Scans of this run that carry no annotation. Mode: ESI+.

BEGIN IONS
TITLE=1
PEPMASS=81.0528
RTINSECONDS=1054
53.0389 3
54.0342 8
54.0423 2
79.0542 9
81.0528 100
END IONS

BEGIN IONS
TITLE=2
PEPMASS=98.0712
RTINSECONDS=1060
56.0374 4
56.0498 15
56.9426 6
57.0450 16
70.0653 12
71.0606 8
72.9372 9
81.0447 13
98.0714 100
END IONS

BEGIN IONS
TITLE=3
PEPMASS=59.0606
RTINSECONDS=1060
53.7438 3
59.0606 100
END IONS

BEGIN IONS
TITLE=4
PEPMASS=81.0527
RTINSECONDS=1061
53.0389 1
54.0342 27
66.9874 1
79.0544 7
81.0528 100
END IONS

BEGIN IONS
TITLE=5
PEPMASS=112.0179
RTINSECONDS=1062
59.9309 2
71.0606 3
88.0042 3
89.0020 85
95.0605 2
97.0096 7
98.0073 100
104.0078 3
107.0125 12
110.0250 4
END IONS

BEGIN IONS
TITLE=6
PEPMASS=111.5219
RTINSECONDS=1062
70.0653 9
71.0605 3
78.9987 3
88.0043 89
89.0020 66
97.0096 100
98.0073 86
106.0149 11
107.0126 11
109.0278 9
END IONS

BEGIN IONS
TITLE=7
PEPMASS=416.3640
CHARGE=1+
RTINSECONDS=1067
150.0675 12
151.0753 41
152.0827 6
164.0835 2
177.0906 2
191.1066 17
205.1218 2
206.1263 1
373.3077 1
416.3645 100
END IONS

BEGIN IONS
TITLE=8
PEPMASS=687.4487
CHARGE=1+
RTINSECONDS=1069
319.2245 3
615.4957 100
615.5989 2
651.4776 8
687.4474 18
END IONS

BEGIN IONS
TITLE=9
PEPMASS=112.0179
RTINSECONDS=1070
70.0653 4
80.9896 4
83.0854 4
85.0756 3
89.0020 64
97.0094 9
98.0072 100
99.1334 4
107.0127 11
110.0254 7
END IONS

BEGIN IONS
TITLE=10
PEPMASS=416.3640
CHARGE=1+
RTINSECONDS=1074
138.0675 2
150.0675 12
151.0754 37
152.0829 5
164.0837 2
177.0911 2
191.1067 17
205.1220 2
224.9371 1
416.3647 100
END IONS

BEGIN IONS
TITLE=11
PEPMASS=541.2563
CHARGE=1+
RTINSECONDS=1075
142.9386 100
160.9494 2
541.2504 6
END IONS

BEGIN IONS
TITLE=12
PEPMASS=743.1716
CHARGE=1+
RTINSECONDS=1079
142.9387 14
164.9205 100
284.8698 9
439.1516 4
555.2360 83
581.0883 3
675.1854 26
697.1671 53
705.5780 3
743.1766 2
END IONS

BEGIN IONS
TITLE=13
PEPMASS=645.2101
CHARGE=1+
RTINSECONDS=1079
92.0789 3
142.9386 67
164.9205 88
244.8764 4
262.8876 100
525.2611 32
645.2062 3
END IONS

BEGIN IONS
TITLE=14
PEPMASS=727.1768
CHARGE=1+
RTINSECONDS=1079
59.9155 4
142.9385 13
164.9205 100
262.8870 3
284.8695 19
539.2411 77
659.1911 17
681.1719 54
END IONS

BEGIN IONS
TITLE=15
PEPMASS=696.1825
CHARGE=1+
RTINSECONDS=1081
142.9386 3
164.9205 54
508.2465 96
555.2347 3
557.2406 5
560.2620 3
628.1956 42
650.1778 100
696.1772 5
END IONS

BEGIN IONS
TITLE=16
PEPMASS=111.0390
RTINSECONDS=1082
57.9351 2
87.0040 8
88.0042 65
96.0093 2
97.0095 100
106.0148 13
109.0278 3
END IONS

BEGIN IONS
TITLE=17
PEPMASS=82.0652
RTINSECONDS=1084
55.0376 3
56.9651 100
58.9981 2
71.0292 22
77.0082 3
80.0343 11
80.0575 4
82.0652 7
END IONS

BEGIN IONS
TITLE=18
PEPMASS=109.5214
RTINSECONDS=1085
72.9371 4
77.9985 3
86.0064 4
87.0041 100
90.9475 2
96.0093 30
END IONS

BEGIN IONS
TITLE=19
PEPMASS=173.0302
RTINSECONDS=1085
90.9032 8
99.0033 6
122.0193 32
131.9298 13
132.0036 16
148.9769 2
149.9405 37
149.9805 3
150.0142 100
167.9510 3
END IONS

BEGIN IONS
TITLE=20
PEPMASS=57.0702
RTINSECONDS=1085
53.0026 100
END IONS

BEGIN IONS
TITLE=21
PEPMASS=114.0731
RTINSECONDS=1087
72.9371 100
90.9477 38
91.0573 3
108.9583 6
END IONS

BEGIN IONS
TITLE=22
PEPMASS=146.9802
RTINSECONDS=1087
64.9275 4
97.0077 3
122.0192 4
123.9644 30
124.0149 100
128.9506 7
142.0255 15
END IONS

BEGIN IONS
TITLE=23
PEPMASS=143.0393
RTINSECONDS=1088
72.9372 10
73.9375 6
79.0179 7
88.0231 11
90.9476 6
97.0077 17
114.9656 13
118.9673 14
119.9678 15
120.0236 100
END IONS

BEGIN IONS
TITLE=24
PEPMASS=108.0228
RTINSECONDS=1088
68.9429 5
80.0496 4
81.0448 9
85.0068 100
94.0121 25
106.0304 6
END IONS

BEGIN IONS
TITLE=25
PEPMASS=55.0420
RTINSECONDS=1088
51.0234 3
53.0026 25
53.0389 56
55.0420 100
END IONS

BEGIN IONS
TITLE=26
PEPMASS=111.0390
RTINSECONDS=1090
57.9350 3
78.9986 3
87.0041 20
88.0042 77
96.0094 4
97.0095 100
106.0148 12
109.0274 4
END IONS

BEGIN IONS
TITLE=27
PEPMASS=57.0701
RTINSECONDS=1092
53.0026 100
END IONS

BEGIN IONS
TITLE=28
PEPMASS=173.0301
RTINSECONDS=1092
90.9032 14
99.0034 5
113.9636 5
122.0192 35
131.9298 26
132.0036 15
149.9404 75
149.9800 6
150.0142 100
167.9509 7
END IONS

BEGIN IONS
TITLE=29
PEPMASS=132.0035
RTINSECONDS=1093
72.9371 100
88.0042 8
90.9032 17
90.9477 66
97.0092 12
98.0073 8
99.0033 25
108.9583 17
113.9637 62
122.0192 50
END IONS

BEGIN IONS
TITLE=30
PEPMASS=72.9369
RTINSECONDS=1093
53.0389 4
55.0546 100
55.9347 2
72.9372 11
END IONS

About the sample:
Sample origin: Homo sapiens
Sample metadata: material: meconium; method: LC-MS/MS positive, data-dependent MS2 setting IE1
Project: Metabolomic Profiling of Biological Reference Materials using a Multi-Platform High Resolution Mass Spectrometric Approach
